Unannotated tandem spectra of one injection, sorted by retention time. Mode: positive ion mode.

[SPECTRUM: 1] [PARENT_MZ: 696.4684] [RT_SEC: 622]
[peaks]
99.0791|10  115.0731|12  117.0927|14  285.8538|16  337.1041|36  380.2386|10  387.2328|17  466.2897|10
505.3300|13  603.4173|12  692.8028|21  693.4668|15  694.4853|27  696.4755|100
END

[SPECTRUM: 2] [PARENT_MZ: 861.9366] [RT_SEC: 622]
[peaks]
409.2642|13  447.2985|14  467.3098|12  525.3474|11  679.4568|11  802.8914|19  803.2202|24  803.5656|46
803.9117|17  859.2790|36  859.6086|63  859.9489|32  860.2795|35  861.9343|100
END

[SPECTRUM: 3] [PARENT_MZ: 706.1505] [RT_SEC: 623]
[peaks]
87.0467|4  117.0905|6  157.1211|6  200.1239|4  365.1359|93  366.1400|17  686.8018|18  687.1378|17
687.4750|14  687.8093|7  703.8256|5  704.1660|5  704.4906|10  706.1489|100
END

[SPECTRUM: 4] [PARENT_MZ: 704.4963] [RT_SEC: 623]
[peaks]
99.0809|8  117.0927|6  175.1315|6  264.1777|6  305.8750|7  325.2257|5  365.1364|100  366.1392|15
686.8012|8  687.1479|10  700.9532|5  702.1516|5  702.5275|5  704.4901|17
END

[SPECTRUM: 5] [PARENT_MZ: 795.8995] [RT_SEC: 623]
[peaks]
117.0868|29  157.1213|31  186.1261|18  305.8708|22  438.2867|32  467.3177|20  496.3343|49  525.3541|35
583.8998|19  679.4526|22  737.5067|26  747.5029|23  792.0417|20  793.4921|100
END

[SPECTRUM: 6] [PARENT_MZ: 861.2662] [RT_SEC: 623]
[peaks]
467.3129|5  505.3330|5  525.8456|4  679.4644|4  795.5646|5  802.8851|12  803.2264|20  803.5649|14
803.8976|7  853.5773|6  858.9336|6  859.2795|14  859.6120|31  861.2668|100
END

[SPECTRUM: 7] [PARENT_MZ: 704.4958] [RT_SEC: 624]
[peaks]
81.0311|5  87.0440|17  117.0899|11  157.1231|5  233.1706|6  305.8742|7  345.2301|5  365.1362|100
366.1410|16  563.3732|5  686.8023|11  687.1365|11  702.4828|7  704.4872|25
END

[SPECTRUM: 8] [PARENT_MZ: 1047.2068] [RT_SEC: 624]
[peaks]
87.0445|11  99.0793|3  338.1119|4  345.2321|4  365.1298|4  803.5558|4  912.6318|4  1018.7238|11
1023.7104|4  1024.1951|9  1044.2152|15  1044.7386|14  1045.2212|16  1047.2146|100
END

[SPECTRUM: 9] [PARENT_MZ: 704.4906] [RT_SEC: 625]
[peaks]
87.0427|7  117.0893|10  200.1211|10  267.1721|6  295.8545|7  302.2054|8  325.2135|11  363.9190|8
365.1344|100  366.1440|13  383.2594|7  389.2548|6  686.7995|7  704.4879|25
END

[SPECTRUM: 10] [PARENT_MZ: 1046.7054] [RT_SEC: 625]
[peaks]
87.0431|16  383.2798|4  564.3963|4  969.6537|4  1018.6965|6  1019.2078|9  1023.7020|5  1024.7194|4
1025.1989|9  1043.0585|4  1044.2202|25  1044.7256|25  1045.1689|8  1046.7078|100
END

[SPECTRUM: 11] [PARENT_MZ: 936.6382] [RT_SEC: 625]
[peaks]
164.9236|6  560.5162|7  671.4648|8  802.8863|7  845.3339|7  913.6347|7  914.1331|10  932.1533|10
932.6252|10  933.1116|7  933.1808|7  934.1590|22  934.6531|18  936.6345|100
END

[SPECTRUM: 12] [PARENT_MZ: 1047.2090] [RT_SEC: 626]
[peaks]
81.0305|3  87.0438|5  99.0817|5  200.1198|3  911.4687|3  1019.2206|3  1023.6976|3  1024.6832|3
1042.7234|3  1043.2234|3  1044.2240|14  1044.7319|14  1045.2408|19  1047.2117|100
END

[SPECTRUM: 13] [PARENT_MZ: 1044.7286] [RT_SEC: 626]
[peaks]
87.0439|29  99.0780|18  175.1338|14  226.9491|13  337.1169|13  341.1947|12  854.5831|14  881.5630|12
1023.7106|22  1024.1960|27  1040.9731|13  1041.1531|12  1042.2496|14  1044.7183|100
END

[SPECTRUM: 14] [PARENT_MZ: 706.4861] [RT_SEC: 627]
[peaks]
87.0439|6  117.0917|3  305.8713|4  325.2208|4  365.1370|34  366.1411|7  389.2563|3  686.8076|4
703.8179|6  704.1630|7  704.4859|8  704.8376|9  704.9726|4  706.4861|100
END

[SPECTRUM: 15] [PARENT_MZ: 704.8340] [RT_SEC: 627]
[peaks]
87.0442|23  117.0915|25  215.1483|11  305.8680|14  331.2109|10  365.1378|100  366.1400|23  447.2889|14
496.3289|11  496.8326|10  563.3788|17  621.4166|16  679.4641|14  704.8344|25
END

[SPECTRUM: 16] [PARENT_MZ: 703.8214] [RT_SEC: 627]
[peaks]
81.0311|10  87.0441|13  101.0973|12  117.0922|18  247.8303|12  267.1734|10  365.1367|100  366.1434|14
389.2491|10  447.2914|10  505.3374|11  563.3813|15  699.9659|10  703.8315|17
END

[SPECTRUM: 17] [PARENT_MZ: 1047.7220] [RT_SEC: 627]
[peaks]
87.0442|12  88.0498|2  563.3780|3  679.4601|3  797.5603|2  911.6516|3  1019.2063|3  1023.6960|5
1024.2056|4  1044.2264|10  1044.7330|17  1045.2371|18  1045.7559|11  1047.7249|100
END

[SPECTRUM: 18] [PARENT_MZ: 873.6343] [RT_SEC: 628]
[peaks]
87.0456|9  215.1528|5  337.1049|9  559.5183|100  560.4600|7  560.5197|39  561.5301|9  706.1667|5
870.6049|10  871.5779|6
END

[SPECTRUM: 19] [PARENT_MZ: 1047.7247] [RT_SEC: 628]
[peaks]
87.0425|4  117.0924|3  203.1236|2  447.2914|2  563.3806|2  679.4587|4  795.5478|2  853.5854|2
1023.7229|3  1044.2280|14  1044.7225|10  1045.2338|11  1045.7448|10  1047.7201|100
END

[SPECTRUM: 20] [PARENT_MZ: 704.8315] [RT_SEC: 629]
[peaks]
81.0304|15  87.0409|17  99.0795|11  117.0899|18  175.1326|14  305.8701|13  365.1358|100  366.1371|16
447.2947|18  505.3318|15  563.3806|12  621.4180|18  679.4607|25  704.8347|42
END

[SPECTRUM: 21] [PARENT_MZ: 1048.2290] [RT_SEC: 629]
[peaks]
87.0422|4  117.0909|3  505.3281|3  621.4128|3  679.4499|3  853.5908|3  1024.1964|3  1044.2191|7
1044.7318|10  1045.2509|11  1045.7339|12  1046.2450|10  1046.7054|59  1048.2257|100
END

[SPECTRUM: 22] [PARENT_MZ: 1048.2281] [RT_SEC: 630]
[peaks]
87.0434|3  505.3337|3  737.5041|3  795.5459|2  1023.6896|2  1024.2009|5  1044.2283|8  1044.7229|11
1045.2477|13  1045.7451|15  1046.2551|6  1046.5967|2  1046.7039|41  1048.2274|100
END

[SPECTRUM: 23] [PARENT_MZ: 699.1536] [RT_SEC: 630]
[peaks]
99.0796|69  117.0891|66  175.1320|86  273.1908|48  305.8755|54  389.2534|58  409.7702|50  447.2921|70
496.3301|69  505.3388|100  621.4184|50  696.1371|66  696.4702|89  697.1431|55
END

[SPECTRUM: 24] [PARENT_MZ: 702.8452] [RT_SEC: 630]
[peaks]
87.0424|45  99.0793|49  117.0907|80  175.1329|40  365.1353|100  389.2527|40  409.2680|53  447.2930|46
496.3313|43  496.8301|50  505.3367|50  525.3502|42  621.4156|52  679.4557|51
END

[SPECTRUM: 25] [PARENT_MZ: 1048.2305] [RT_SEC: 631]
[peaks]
81.0319|2  87.0422|3  447.2944|2  621.4177|3  680.4667|2  737.5021|2  795.5468|2  1044.2201|4
1044.7405|5  1045.2494|17  1045.7509|12  1046.2628|8  1046.7007|31  1048.2272|100
END

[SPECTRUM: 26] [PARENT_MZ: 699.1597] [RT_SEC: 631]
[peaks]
87.0426|74  99.0793|53  117.0911|66  175.1316|57  247.8299|71  267.1779|73  389.2478|72  409.2671|52
438.2868|84  447.2943|70  467.3064|55  505.3348|100  525.3477|58  621.4190|48
END

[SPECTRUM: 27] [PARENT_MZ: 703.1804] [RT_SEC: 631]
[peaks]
117.0918|40  175.1333|28  186.1235|31  233.1722|30  267.1769|33  305.8701|34  365.1339|100  438.2860|34
505.3320|37  525.3503|41  563.3756|31  621.4161|53  679.4616|39  699.4783|29
END

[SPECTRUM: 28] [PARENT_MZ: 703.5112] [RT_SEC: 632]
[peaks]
87.0446|34  117.0910|52  157.1226|35  267.1757|39  325.2187|33  365.1366|100  389.2526|37  409.2691|41
438.2865|47  447.2884|45  505.3297|45  563.3687|48  621.4171|39  679.4537|53
END

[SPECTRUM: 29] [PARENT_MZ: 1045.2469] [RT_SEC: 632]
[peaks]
81.0303|19  87.0427|28  99.0778|26  389.2536|22  505.3336|21  679.4731|22  737.4987|28  795.5439|33
796.5422|18  853.5872|21  911.6379|24  970.6718|21  1043.2821|20  1045.2424|100
END

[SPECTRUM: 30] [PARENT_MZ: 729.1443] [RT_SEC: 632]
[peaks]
87.0439|11  685.4396|69  686.4372|54  687.4412|18  705.8064|10  706.1522|89  706.4843|100  706.8205|68
707.1559|40  707.4837|21  725.1420|11  725.4907|29  725.8212|17  727.4694|66
END

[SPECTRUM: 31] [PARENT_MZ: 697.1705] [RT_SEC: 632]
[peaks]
99.0811|42  101.0965|55  117.0905|74  157.1241|99  186.1227|53  305.8743|50  313.2011|50  380.2480|70
389.2519|55  438.2858|100  447.2945|79  467.3025|68  525.3611|50  679.4603|60
END

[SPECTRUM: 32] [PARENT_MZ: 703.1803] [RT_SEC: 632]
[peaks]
99.0797|66  117.0907|65  157.1208|48  186.1236|52  247.8291|52  267.1764|51  306.2055|45  365.1357|100
389.2565|49  438.2856|49  447.2934|64  563.3741|48  621.4164|52  679.4580|57
END

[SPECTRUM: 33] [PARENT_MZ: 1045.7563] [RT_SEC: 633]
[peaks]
87.0447|31  99.0819|22  175.1343|25  621.4218|55  679.4619|45  680.4552|31  737.5008|43  795.5439|53
853.5994|33  911.6309|33  912.6263|25  969.6728|24  1044.2299|27  1045.7504|100
END

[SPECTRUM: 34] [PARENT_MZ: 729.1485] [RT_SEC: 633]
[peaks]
337.1036|12  685.4400|89  686.4413|51  687.4346|20  706.1505|100  706.4847|100  706.8210|61  707.1522|47
725.1572|17  725.4916|26  725.8326|18  726.1642|15  726.5021|11  727.4680|65
END

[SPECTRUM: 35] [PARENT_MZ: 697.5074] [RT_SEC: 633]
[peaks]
99.0809|76  117.0921|54  175.1329|46  247.8319|49  248.1636|45  305.8687|49  380.2463|46  438.2916|73
447.2946|80  467.3090|51  467.8113|65  505.3356|100  554.3734|70  679.4485|55
END

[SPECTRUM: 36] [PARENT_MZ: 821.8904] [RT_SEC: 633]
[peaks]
87.0445|21  337.1077|17  365.1317|13  706.4833|20  706.8152|20  802.8975|53  803.2160|60  803.5494|23
803.8914|20  818.5831|28  818.9128|23  819.8928|30  820.2299|44  821.8979|100
END

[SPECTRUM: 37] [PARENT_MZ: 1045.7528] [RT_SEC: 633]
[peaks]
99.0799|8  505.3374|7  563.3705|11  621.4225|14  679.4562|14  680.4675|8  737.4962|9  795.5428|11
853.5879|8  911.6378|8  1043.2839|11  1043.7759|9  1044.2239|18  1045.7520|100
END

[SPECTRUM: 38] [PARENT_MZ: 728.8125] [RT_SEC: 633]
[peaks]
365.1338|7  685.4329|69  686.4440|33  705.4726|10  706.1495|97  706.4874|100  706.8188|45  707.1555|20
707.4941|9  724.8214|7  725.1584|24  725.4860|16  725.8316|13  726.1660|15
END

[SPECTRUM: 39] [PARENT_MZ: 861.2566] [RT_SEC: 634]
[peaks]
87.0439|6  175.1327|4  467.3024|6  505.3299|4  554.3708|4  706.4915|4  795.5413|4  803.2231|13
803.5572|7  854.5984|5  858.9545|7  859.2782|14  859.6165|18  861.2637|100
END

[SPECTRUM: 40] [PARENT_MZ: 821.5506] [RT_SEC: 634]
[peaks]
87.0415|14  365.1378|8  705.4768|8  707.8491|8  772.6584|9  802.8913|27  803.2211|31  803.5477|39
815.2714|7  818.5851|14  818.9126|9  819.5922|10  819.9078|31  821.5527|100
END

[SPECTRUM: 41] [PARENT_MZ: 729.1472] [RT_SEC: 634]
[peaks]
685.4382|57  686.4390|21  705.7968|6  706.1534|67  706.4871|100  706.8188|57  707.1557|27  707.4899|12
725.1531|9  725.4949|24  725.8298|20  726.1646|12  726.4852|6  727.4792|35
END

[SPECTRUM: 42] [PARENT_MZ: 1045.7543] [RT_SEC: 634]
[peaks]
87.0445|16  117.0922|17  389.2484|17  563.3790|18  621.4229|25  679.4645|26  737.5012|35  795.5435|36
853.5781|17  911.6352|20  969.6682|17  1043.3096|15  1044.2300|25  1045.7626|100
END

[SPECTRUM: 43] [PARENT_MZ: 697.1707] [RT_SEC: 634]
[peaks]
81.0313|42  99.0805|41  117.0925|100  157.1265|33  186.1243|34  233.1758|38  409.2700|64  438.2883|44
447.2960|79  467.3160|44  505.3320|54  563.3805|38  621.4195|43  679.4642|37
END

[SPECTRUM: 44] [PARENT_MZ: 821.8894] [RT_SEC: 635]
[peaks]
87.0429|12  337.1025|8  365.1387|8  706.1592|13  706.4917|9  802.8898|27  803.2151|24  803.5688|14
803.9221|8  818.5861|18  819.0778|10  819.9050|33  820.2349|18  821.8906|100
END

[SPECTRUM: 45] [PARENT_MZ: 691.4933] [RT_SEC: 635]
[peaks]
99.0786|40  108.0827|45  115.0776|18  137.1038|19  157.1212|29  175.1282|41  215.1489|40  233.1741|42
447.2807|22  485.3386|17  559.5104|25  687.8119|29  688.4969|28  689.4389|100
END

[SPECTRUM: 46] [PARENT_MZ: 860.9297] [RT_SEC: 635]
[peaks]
99.0798|6  467.8128|3  496.3329|4  525.8546|3  796.5444|3  802.8871|9  803.2225|14  803.5572|10
803.9035|4  804.2194|3  854.2822|3  858.5950|4  859.2838|20  860.9329|100
END

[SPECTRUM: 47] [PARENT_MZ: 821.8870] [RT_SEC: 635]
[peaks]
87.0456|8  203.1315|7  351.2260|7  706.1486|8  706.4782|15  802.8896|18  803.2244|40  803.5599|15
806.5503|11  818.5521|10  819.4035|8  819.9077|30  820.2392|37  821.8915|100
END

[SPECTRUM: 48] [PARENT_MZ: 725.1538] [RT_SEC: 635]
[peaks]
87.0451|13  117.0884|7  337.1014|10  685.4407|100  686.4397|31  687.4473|9  704.4865|7  706.1562|72
706.4931|83  706.8240|28  707.1523|18  707.4907|9  723.4991|13  725.1536|79
END

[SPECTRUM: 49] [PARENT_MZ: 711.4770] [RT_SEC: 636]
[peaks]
186.1241|12  365.1357|56  366.1385|97  679.4640|19  706.8277|14  707.1550|37  707.4903|96  707.8257|100
707.9796|14  708.1582|77  708.4941|38  709.1627|15  709.7306|13  711.4714|52
END

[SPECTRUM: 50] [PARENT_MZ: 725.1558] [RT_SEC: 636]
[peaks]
81.0313|9  87.0442|10  117.0917|10  685.4352|83  686.4431|33  706.1505|88  706.4879|100  706.8224|86
707.1508|21  721.5024|12  721.8283|9  723.1577|14  723.4972|25  725.1608|90
END

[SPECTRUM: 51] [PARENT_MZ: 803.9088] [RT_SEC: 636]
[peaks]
99.0808|30  438.2863|34  447.2899|25  467.3106|30  496.3285|33  496.8348|24  525.3521|28  679.4626|25
737.5086|25  795.5633|28  801.2392|100  801.5670|88  801.9071|98  802.2421|66
END

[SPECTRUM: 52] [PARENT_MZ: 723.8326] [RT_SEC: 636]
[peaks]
87.0446|21  387.2291|13  505.3401|12  685.3566|14  685.4352|100  686.4418|57  687.4406|12  706.1509|86
706.4902|98  706.8193|39  720.4953|12  721.4598|12  721.5240|19  721.6210|13
END

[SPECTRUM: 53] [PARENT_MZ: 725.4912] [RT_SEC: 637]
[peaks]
81.0316|7  87.0434|8  175.1337|6  685.4394|53  686.4425|14  706.1507|71  706.4831|78  706.8193|46
707.1517|19  707.4911|12  723.1626|16  723.5035|25  723.8330|16  725.4875|100
END

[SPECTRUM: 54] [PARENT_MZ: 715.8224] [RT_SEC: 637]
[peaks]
265.1716|23  325.2163|22  337.1052|46  417.2493|19  533.3234|21  579.0605|19  712.0995|21  712.1381|33
712.4656|40  712.8285|25  713.4587|28  713.5048|27  713.5888|25  715.8186|100
END

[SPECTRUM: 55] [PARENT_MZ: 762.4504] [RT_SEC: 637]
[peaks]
101.0708|100  226.9537|4  365.1408|4  445.2333|13  706.1473|30  706.4838|44  706.7269|4  706.8199|21
707.1575|10  759.0224|4  759.1472|5  760.1972|7  760.5520|5
END

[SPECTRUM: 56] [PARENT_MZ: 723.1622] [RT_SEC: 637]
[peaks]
81.0308|32  87.0442|41  117.0896|34  145.0847|14  176.1378|14  417.2415|17  627.1408|14  685.4355|100
686.4512|48  699.4785|17  706.1492|35  706.4944|33  719.5470|16  721.5095|52
END

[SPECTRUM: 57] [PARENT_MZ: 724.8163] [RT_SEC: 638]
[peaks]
87.0456|8  99.0790|5  117.0895|5  685.4359|40  686.4321|18  706.1530|51  706.4841|47  706.8185|21
707.1481|8  721.5139|11  721.8367|6  722.4982|8  723.1706|29  724.8188|100
END

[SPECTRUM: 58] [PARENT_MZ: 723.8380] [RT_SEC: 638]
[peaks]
87.0431|41  117.0900|16  145.0927|11  203.1266|13  233.1680|12  337.1079|17  561.3508|14  685.4368|100
686.4407|44  706.1436|31  706.4877|64  706.8123|23  707.1467|19  721.5093|27
END

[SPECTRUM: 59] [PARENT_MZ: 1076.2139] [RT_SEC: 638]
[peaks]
203.1299|5  229.1540|5  530.8887|5  864.8300|6  1047.7267|16  1048.2300|16  1048.7098|12  1071.8101|5
1073.2357|14  1073.5435|6  1073.7374|18  1074.2205|5  1074.2677|6  1076.2299|100
END

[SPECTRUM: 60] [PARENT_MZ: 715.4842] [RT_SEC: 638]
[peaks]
87.0432|16  157.1230|12  175.1294|19  287.1835|17  316.2046|11  337.0959|14  574.3921|12  649.4129|16
662.3766|13  680.4703|11  712.1383|23  712.5030|17  712.9804|14  715.4864|100
END

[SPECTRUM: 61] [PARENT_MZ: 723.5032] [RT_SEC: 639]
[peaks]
81.0307|21  87.0449|61  117.0922|37  157.1204|15  258.1614|17  663.4827|15  685.4315|97  686.4469|21
706.1471|39  706.4973|29  706.8260|19  721.4966|42  721.6251|16  723.5001|100
END

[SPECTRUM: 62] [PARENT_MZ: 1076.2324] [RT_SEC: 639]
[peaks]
265.1848|5  337.1001|5  474.7589|4  750.1784|4  910.5881|5  1047.4523|4  1047.7256|16  1048.2238|15
1048.7223|8  1073.2579|25  1073.7607|17  1074.2662|18  1074.7250|6  1076.2297|100
END

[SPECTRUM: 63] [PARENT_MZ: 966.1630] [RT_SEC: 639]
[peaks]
157.1223|19  181.1212|10  244.0326|12  653.4233|9  777.5407|9  921.6231|13  930.6088|12  942.6419|9
961.6534|9  962.6834|10  963.3362|14  963.6769|19  964.1784|18  966.1623|100
END

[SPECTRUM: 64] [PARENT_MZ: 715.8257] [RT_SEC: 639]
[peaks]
99.0797|78  117.0947|81  156.0977|54  176.1322|56  215.1454|65  337.1076|85  375.2087|59  409.2674|91
553.3704|100  621.4137|64  649.4137|62  712.1530|97  713.8242|100  714.1596|59
END

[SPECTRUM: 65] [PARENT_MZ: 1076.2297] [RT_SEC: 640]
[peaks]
337.1098|3  1047.6379|4  1047.7164|17  1048.2296|12  1048.6978|3  1048.7655|7  1053.7169|4  1072.2743|3
1073.1528|3  1073.2455|19  1073.7520|23  1074.2800|7  1074.6869|5  1076.2344|100
END

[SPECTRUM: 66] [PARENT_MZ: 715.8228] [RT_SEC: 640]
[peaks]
87.0428|26  99.0792|14  101.0956|12  274.1860|16  337.0990|16  438.2920|15  438.7892|16  445.2757|15
603.4124|12  712.1229|12  713.4721|16  713.5044|16  714.1672|13  715.8195|100
END

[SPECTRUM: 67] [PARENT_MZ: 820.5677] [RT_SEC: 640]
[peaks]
81.0286|31  87.0442|75  203.1338|33  226.9531|29  265.1109|26  337.1098|38  706.4886|27  802.8885|55
803.2213|29  803.5583|27  817.0368|29  818.5486|47  818.8752|27  820.5737|100
END

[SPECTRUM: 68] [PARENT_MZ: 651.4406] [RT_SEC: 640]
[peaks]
337.1042|100  338.1084|17  648.4432|7  651.4454|14
END

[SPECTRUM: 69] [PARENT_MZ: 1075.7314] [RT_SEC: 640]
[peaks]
87.0438|4  203.1303|4  337.1053|8  533.3252|4  652.4346|3  1047.7412|11  1048.2253|8  1048.7365|4
1052.7170|3  1053.2291|3  1073.2594|15  1073.6238|3  1073.7472|40  1075.7314|100
END

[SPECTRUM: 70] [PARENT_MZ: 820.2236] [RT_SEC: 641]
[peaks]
87.0471|25  247.8281|22  337.1024|22  524.8481|22  706.4794|22  706.8132|23  802.8969|26  803.2131|22
807.2128|35  816.0642|34  816.5560|100  816.8883|36  817.5317|22  820.2328|70
END

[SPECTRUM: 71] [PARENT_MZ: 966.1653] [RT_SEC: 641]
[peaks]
99.0802|15  337.1057|13  648.9915|11  843.9146|11  921.6182|14  950.8827|12  962.1672|11  962.6231|11
963.1742|27  963.6662|15  964.0146|20  964.1792|18  964.6074|11  966.1578|100
END

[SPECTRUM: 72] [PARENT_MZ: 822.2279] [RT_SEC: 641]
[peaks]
87.0448|29  99.0789|13  215.1381|11  337.1036|10  452.2922|11  626.3994|10  802.8852|29  803.2162|36
803.5640|26  806.5549|16  819.9083|33  820.2299|69  820.5659|100  822.2307|96
END

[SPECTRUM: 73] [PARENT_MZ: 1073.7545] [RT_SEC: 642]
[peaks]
145.0851|18  175.1348|31  203.1293|27  337.1059|33  341.2246|22  562.3797|18  718.5697|21  793.5676|19
1030.2172|25  1053.7301|25  1068.4761|26  1070.7981|25  1071.7855|24  1073.7488|100
END

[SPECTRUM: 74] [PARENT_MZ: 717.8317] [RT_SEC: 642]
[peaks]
87.0447|30  117.0883|11  267.1748|12  337.1080|17  389.2520|12  409.2697|10  483.0662|9  503.3165|9
583.3910|11  715.1704|10  715.4822|55  715.7104|13  715.8184|100  716.1501|69
END

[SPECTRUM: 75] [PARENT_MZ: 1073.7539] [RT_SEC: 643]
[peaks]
87.0455|100  117.0914|38  203.1135|34  261.1671|35  706.5116|56  707.1456|40  775.7635|33  861.9192|48
911.6422|35  1027.7014|41  1052.7015|41  1053.2297|58  1070.7745|43  1073.7391|94
END

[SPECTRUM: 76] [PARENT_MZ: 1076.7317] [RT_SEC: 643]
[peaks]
87.0450|13  117.0915|4  879.5746|5  951.1409|5  971.6655|5  1047.7379|7  1048.2432|9  1053.2279|8
1054.2277|5  1073.2537|16  1073.7501|35  1074.2668|16  1074.7697|11  1076.7424|100
END

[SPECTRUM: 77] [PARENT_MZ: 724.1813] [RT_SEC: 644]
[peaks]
81.0304|29  87.0440|100  117.0898|29  175.1354|43  467.3144|25  496.3259|31  505.3380|40  525.3600|32
679.4608|26  685.4363|100  686.4337|41  706.1528|30  721.5067|32  724.1755|73
END

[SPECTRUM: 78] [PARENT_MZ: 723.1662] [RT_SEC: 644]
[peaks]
87.0434|56  99.0803|51  117.0907|59  175.1328|49  229.1447|37  233.1793|50  409.2710|36  447.2948|41
495.3229|34  525.3494|41  679.4655|40  685.4407|65  721.5099|48  723.1768|100
END

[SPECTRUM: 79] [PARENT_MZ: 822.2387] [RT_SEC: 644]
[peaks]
87.0412|7  293.2066|5  467.3134|4  786.0154|4  802.8912|18  803.2228|6  803.5501|4  806.8852|5
818.5488|6  819.8956|13  820.2443|14  820.5716|22  820.6359|6  822.2297|100
END

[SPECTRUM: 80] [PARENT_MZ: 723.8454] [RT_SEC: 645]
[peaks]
81.0307|29  87.0430|54  117.0916|46  175.1310|30  233.1759|28  409.2685|29  447.2953|33  563.3782|25
621.4275|29  679.4616|38  685.4382|100  686.4377|44  721.5117|36  723.8428|76
END

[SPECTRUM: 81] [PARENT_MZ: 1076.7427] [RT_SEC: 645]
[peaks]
87.0441|8  246.9555|2  447.2917|2  475.2918|3  725.8378|3  737.5117|2  853.5903|2  854.5798|2
1053.2399|3  1073.2700|8  1073.7467|14  1074.2626|10  1074.7610|7  1076.7401|100
END

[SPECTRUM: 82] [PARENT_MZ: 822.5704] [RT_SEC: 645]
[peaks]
99.0769|9  563.3842|9  726.1642|8  802.8944|12  803.2141|28  803.5591|10  803.9018|14  818.5807|9
819.9228|18  820.2417|21  820.5728|35  820.9083|17  821.0660|11  822.5686|100
END

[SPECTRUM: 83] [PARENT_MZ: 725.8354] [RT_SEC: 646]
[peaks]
87.0425|3  117.0917|4  409.2665|3  467.3093|2  496.3268|3  525.3525|3  679.4687|2  685.4348|8
718.5057|2  723.1675|4  723.4992|8  723.8412|11  724.1829|10  725.8342|100
END

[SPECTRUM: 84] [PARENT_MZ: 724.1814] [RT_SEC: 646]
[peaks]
87.0455|38  117.0912|34  186.1244|23  215.1460|26  233.1763|45  389.2564|22  447.2946|27  525.3615|27
563.3784|32  621.4144|27  679.4666|32  685.4388|59  686.4439|23  724.1835|100
END

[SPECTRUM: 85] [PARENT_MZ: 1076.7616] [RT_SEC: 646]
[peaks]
87.0431|34  175.1306|31  763.2574|22  795.5495|20  911.6460|15  1027.7186|18  1047.6342|17  1047.7191|17
1052.7238|36  1073.2500|96  1073.7614|60  1074.2620|76  1074.5278|16  1074.7511|100
END

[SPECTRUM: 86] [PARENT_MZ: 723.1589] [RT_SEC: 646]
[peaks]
81.0304|36  87.0446|52  99.0804|50  117.0913|49  175.1358|39  255.1568|29  325.2136|29  389.2498|46
447.2939|36  496.3340|40  505.3352|29  554.3716|32  679.4547|53  685.4378|100
END

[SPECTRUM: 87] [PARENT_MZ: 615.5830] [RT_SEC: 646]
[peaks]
87.0429|10  145.0932|4  176.0056|4  337.1088|7  476.9832|5  547.0100|5  551.0263|5  611.8852|6
612.3035|4  612.3829|12  612.4946|4  612.8991|6  613.4226|4  615.5803|100
END

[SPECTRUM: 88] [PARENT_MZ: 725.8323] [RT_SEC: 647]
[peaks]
87.0446|3  117.0904|3  175.1316|3  267.1779|3  409.2688|2  496.3277|3  621.4169|2  685.4409|7
686.4357|3  706.4896|3  723.5002|4  723.8482|9  724.1829|10  725.8318|100
END

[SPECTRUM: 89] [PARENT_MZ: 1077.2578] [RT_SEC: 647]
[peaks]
87.0419|5  261.1718|2  853.6041|3  863.6049|2  1052.7112|4  1073.0022|3  1073.2454|8  1073.7469|8
1074.2750|13  1074.7670|16  1075.2871|9  1075.6018|3  1075.7274|56  1077.2533|100
END

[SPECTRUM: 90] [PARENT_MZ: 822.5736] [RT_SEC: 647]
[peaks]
87.0406|6  200.1232|6  402.9427|7  447.2995|7  496.3285|7  802.8896|11  803.2197|9  803.5448|8
819.0515|6  819.9030|19  820.2285|8  820.5688|26  820.9149|12  822.5665|100
END

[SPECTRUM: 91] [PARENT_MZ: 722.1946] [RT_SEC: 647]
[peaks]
117.0910|100  175.1337|58  286.8589|57  325.2169|54  389.2550|51  438.7899|65  447.2931|60  467.3083|57
525.3545|58  563.3764|55  621.4240|65  679.4620|81  685.4378|54  719.4874|53
END

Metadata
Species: Homo sapiens
Mass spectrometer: maXis
Study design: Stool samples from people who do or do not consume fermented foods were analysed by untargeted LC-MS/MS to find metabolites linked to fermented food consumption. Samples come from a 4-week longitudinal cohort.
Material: feces
Dataset: Danone fermentation study
Tags: fecal, fermentation, fermented foods
